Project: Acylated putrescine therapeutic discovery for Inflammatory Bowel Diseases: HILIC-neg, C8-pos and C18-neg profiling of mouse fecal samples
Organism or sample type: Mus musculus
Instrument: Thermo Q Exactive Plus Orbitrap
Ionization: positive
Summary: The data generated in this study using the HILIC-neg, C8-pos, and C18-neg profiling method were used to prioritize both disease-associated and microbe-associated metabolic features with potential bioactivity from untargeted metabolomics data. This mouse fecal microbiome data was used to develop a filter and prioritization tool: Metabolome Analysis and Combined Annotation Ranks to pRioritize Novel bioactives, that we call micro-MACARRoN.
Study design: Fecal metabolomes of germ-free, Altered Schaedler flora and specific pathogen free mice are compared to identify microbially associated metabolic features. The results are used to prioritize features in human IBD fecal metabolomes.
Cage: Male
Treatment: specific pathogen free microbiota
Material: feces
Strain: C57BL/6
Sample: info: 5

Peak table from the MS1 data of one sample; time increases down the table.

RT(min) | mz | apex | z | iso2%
8.87 | 836.625 | 9.8e5 | 3 | -
8.87 | 851.633 | 9.2e5 | 1 | -
8.87 | 774.608 | 7.6e5 | 1 | 19
8.87 | 690.513 | 4.9e5 | - | -
8.87 | 727.287 | 4.5e5 | - | -
8.87 | 619.522 | 4.3e5 | - | -
8.88 | 643.233 | 1.2e6 | 2 | -
8.88 | 690.763 | 9.0e5 | - | -
8.88 | 779.564 | 8.0e5 | 1 | -
8.88 | 366.139 | 4.7e5 | - | -
8.88 | 632.227 | 1.7e6 | - | -
8.88 | 772.629 | 1.1e6 | 1 | -
8.88 | 631.976 | 1.1e6 | - | -
8.88 | 842.672 | 7.8e5 | - | -
8.88 | 423.399 | 6.9e5 | 1 | -
8.88 | 915.006 | 4.1e5 | - | -
8.88 | 899.997 | 3.9e5 | 3 | -
8.89 | 679.756 | 9.0e5 | - | -
8.89 | 837.627 | 5.5e5 | - | -
8.89 | 584.525 | 4.7e5 | - | -
8.90 | 794.612 | 1.0e6 | - | -
8.90 | 837.293 | 8.8e5 | - | -
8.90 | 680.007 | 7.4e5 | - | -
8.90 | 843.676 | 4.6e5 | 1 | -
8.90 | 864.595 | 4.3e5 | - | -
8.90 | 864.654 | 6.6e5 | 1 | -
8.90 | 733.539 | 4.0e5 | 1 | -
8.91 | 632.728 | 7.0e5 | - | -
8.91 | 795.616 | 5.1e5 | - | -
8.92 | 588.534 | 4.5e5 | - | -
8.92 | 632.980 | 3.7e5 | - | -
8.94 | 613.423 | 1.1e6 | 1 | 12
8.94 | 608.562 | 8.9e5 | 1 | -
8.94 | 744.599 | 8.5e5 | - | -
8.94 | 668.751 | 8.0e5 | 2 | -
8.94 | 385.383 | 6.9e5 | 1 | -
8.94 | 792.590 | 5.0e5 | 1 | -
8.94 | 716.531 | 4.3e5 | - | -
8.94 | 622.540 | 3.5e5 | 1 | -
8.94 | 572.525 | 1.3e6 | 1 | -
8.94 | 577.481 | 1.3e6 | 1 | 9
8.94 | 669.002 | 7.7e5 | - | -
8.94 | 871.315 | 5.1e5 | - | -
8.94 | 601.423 | 2.0e6 | 1 | 11
8.94 | 630.544 | 8.5e5 | 1 | 12
8.94 | 610.484 | 7.8e5 | 1 | -
8.95 | 749.554 | 1.7e6 | 1 | 12
8.95 | 668.500 | 5.6e5 | - | -
8.95 | 339.289 | 5.3e5 | 1 | -
8.95 | 705.274 | 5.3e5 | - | -
8.95 | 716.281 | 4.5e5 | - | -
8.95 | 745.602 | 4.1e5 | 1 | -
8.95 | 627.496 | 4.0e5 | 1 | -
8.95 | 609.593 | 3.6e5 | 1 | -
8.95 | 714.625 | 1.4e6 | 1 | 13
8.95 | 505.498 | 8.9e5 | 1 | -
8.95 | 554.551 | 6.7e5 | 1 | -
8.95 | 870.981 | 4.7e5 | 1 | -
8.96 | 545.491 | 1.3e6 | 1 | 7
8.96 | 705.525 | 4.5e5 | 2 | -
8.96 | 357.300 | 3.6e5 | 1 | -
8.96 | 657.744 | 9.7e5 | 1 | -
8.96 | 744.554 | 5.6e5 | - | -
8.96 | 657.495 | 5.4e5 | 2 | -
8.97 | 808.583 | 1.4e6 | 1 | -
8.97 | 585.486 | 5.8e5 | 1 | -
8.97 | 594.546 | 4.5e5 | 1 | -
8.97 | 580.531 | 1.2e6 | 1 | -
8.97 | 856.305 | 7.3e5 | 1 | -
8.97 | 694.268 | 6.6e5 | - | -
8.97 | 789.610 | 4.8e5 | - | -
8.97 | 361.327 | 4.6e5 | - | -
8.97 | 353.266 | 4.5e5 | - | -
8.97 | 856.974 | 4.3e5 | - | -
8.97 | 850.806 | 3.7e5 | - | -
8.98 | 768.591 | 7.2e5 | 1 | -
8.98 | 646.487 | 8.4e5 | 2 | -
8.99 | 590.549 | 8.7e5 | 1 | -
8.99 | 306.277 | 3.6e5 | - | -
8.99 | 810.601 | 2.0e6 | 1 | -
8.99 | 360.324 | 1.9e6 | - | -
8.99 | 568.567 | 1.3e6 | 1 | 9
8.99 | 500.468 | 8.5e5 | - | -
8.99 | 718.574 | 4.0e5 | - | -
8.99 | 694.016 | 4.0e5 | 2 | -
8.99 | 658.246 | 3.9e5 | - | -
9.01 | 683.512 | 4.5e5 | 2 | -
9.01 | 683.763 | 4.0e5 | - | -
9.01 | 646.738 | 1.4e6 | 2 | -
9.01 | 707.580 | 9.5e5 | 1 | 16
9.01 | 856.640 | 6.1e5 | - | -
9.01 | 299.258 | 4.4e5 | 1 | -
9.02 | 737.554 | 1.9e6 | - | -
9.02 | 855.971 | 5.5e5 | - | -
9.02 | 592.568 | 3.7e5 | 1 | -
9.02 | 683.261 | 5.8e5 | - | -
9.03 | 337.273 | 1.6e6 | 1 | -
9.03 | 732.599 | 1.4e6 | 1 | 15
9.03 | 738.558 | 8.7e5 | 1 | -
9.03 | 593.514 | 7.1e5 | 1 | -
